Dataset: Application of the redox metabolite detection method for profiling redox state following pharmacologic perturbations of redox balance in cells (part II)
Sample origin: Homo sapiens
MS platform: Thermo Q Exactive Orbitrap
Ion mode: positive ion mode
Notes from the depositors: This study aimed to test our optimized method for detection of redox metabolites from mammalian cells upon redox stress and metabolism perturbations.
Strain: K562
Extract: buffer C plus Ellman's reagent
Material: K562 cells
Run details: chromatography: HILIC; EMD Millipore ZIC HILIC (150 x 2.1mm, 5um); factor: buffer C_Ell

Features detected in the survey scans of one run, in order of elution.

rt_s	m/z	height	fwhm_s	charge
359	394.352	7.2e4	9	-
361	176.139	2.0e5	26	-
361	340.267	1.6e5	30	-
361	258.108	1.3e5	22	-
361	226.025	1.1e5	9	-
361	265.179	1.0e5	11	-
363	174.124	8.0e5	15	-
363	134.035	4.3e5	11	-
363	150.051	3.5e5	15	-
363	188.059	1.7e5	15	-
363	285.200	1.3e5	28	-
363	782.565	1.2e5	37	-
363	436.341	1.2e5	24	-
363	488.357	1.1e5	28	-
363	358.233	8.9e4	32	-
363	460.269	8.0e4	24	-
365	158.081	4.0e5	45	-
365	90.066	3.2e5	13	-
365	194.022	2.9e5	17	-
365	171.028	2.5e5	17	-
365	287.118	2.2e5	11	-
365	207.102	1.8e5	11	-
365	150.049	1.6e5	9	-
365	808.581	1.2e5	19	-
365	300.201	1.0e5	24	-
365	150.008	9.8e4	13	-
365	330.008	9.2e4	65	-
365	234.185	9.1e4	24	-
365	219.195	6.5e4	9	-
367	205.086	2.9e5	17	-
367	337.161	2.9e5	15	-
367	205.107	2.3e5	15	-
367	158.068	1.6e5	15	-
367	178.130	1.4e5	15	-
367	143.073	1.3e5	17	-
367	652.935	7.9e4	22	-
367	783.567	7.3e4	9	-
369	138.048	1.0e6	20	1
369	159.091	9.6e5	17	-
369	118.065	5.6e5	17	-
369	144.081	5.3e5	17	1
369	249.060	5.1e5	22	-
369	150.052	4.8e5	15	-
369	151.058	4.1e5	17	-
369	132.081	3.9e5	17	-
369	87.026	2.8e5	17	-
369	170.060	2.7e5	19	-
369	150.063	2.6e5	15	-
369	645.032	2.2e5	19	-
369	151.055	1.9e5	20	-
369	238.115	1.8e5	20	-
369	206.094	1.7e5	17	-
369	215.130	1.6e5	22	-
369	299.118	1.6e5	17	-
369	130.065	1.6e5	22	-
369	109.063	1.6e5	15	-
369	388.189	1.4e5	15	-
369	150.107	1.2e5	15	-
369	464.373	1.2e5	28	-
369	372.065	1.2e5	58	-
369	416.184	1.2e5	13	-
369	117.057	1.1e5	17	-
369	353.120	1.1e5	65	-
369	166.107	1.1e5	17	-
369	445.977	8.9e4	22	-
369	134.031	8.7e4	17	-
369	234.982	8.7e4	24	-
369	74.024	7.8e4	15	-
369	122.096	7.7e4	9	-
369	74.060	7.6e4	9	-
369	667.013	7.5e4	15	-
369	91.054	6.4e4	22	-
372	243.052	9.9e5	22	1
372	160.108	4.8e5	15	-
372	150.053	3.2e5	11	-
372	205.087	3.1e5	24	-
372	89.107	2.2e5	93	-
372	431.168	2.1e5	15	-
372	431.384	2.0e5	39	-
372	185.165	1.8e5	17	-
372	420.223	1.8e5	13	-
372	198.104	1.7e5	17	-
372	105.037	1.6e5	15	-
372	270.217	1.4e5	22	-
372	155.068	1.3e5	17	-
372	189.067	1.1e5	17	-
372	758.341	9.4e4	11	-
372	560.469	9.2e4	26	-
372	85.028	8.6e4	15	-
372	115.021	8.4e4	17	-
372	142.065	8.3e4	15	-
372	654.951	8.3e4	24	-
372	115.054	8.1e4	17	-
372	154.086	7.5e4	15	-
372	151.111	7.2e4	15	-
372	304.247	5.8e4	9	-
374	168.077	4.8e5	24	-
374	178.086	3.9e5	15	-
374	156.077	3.6e5	35	-
374	188.063	2.2e5	11	-
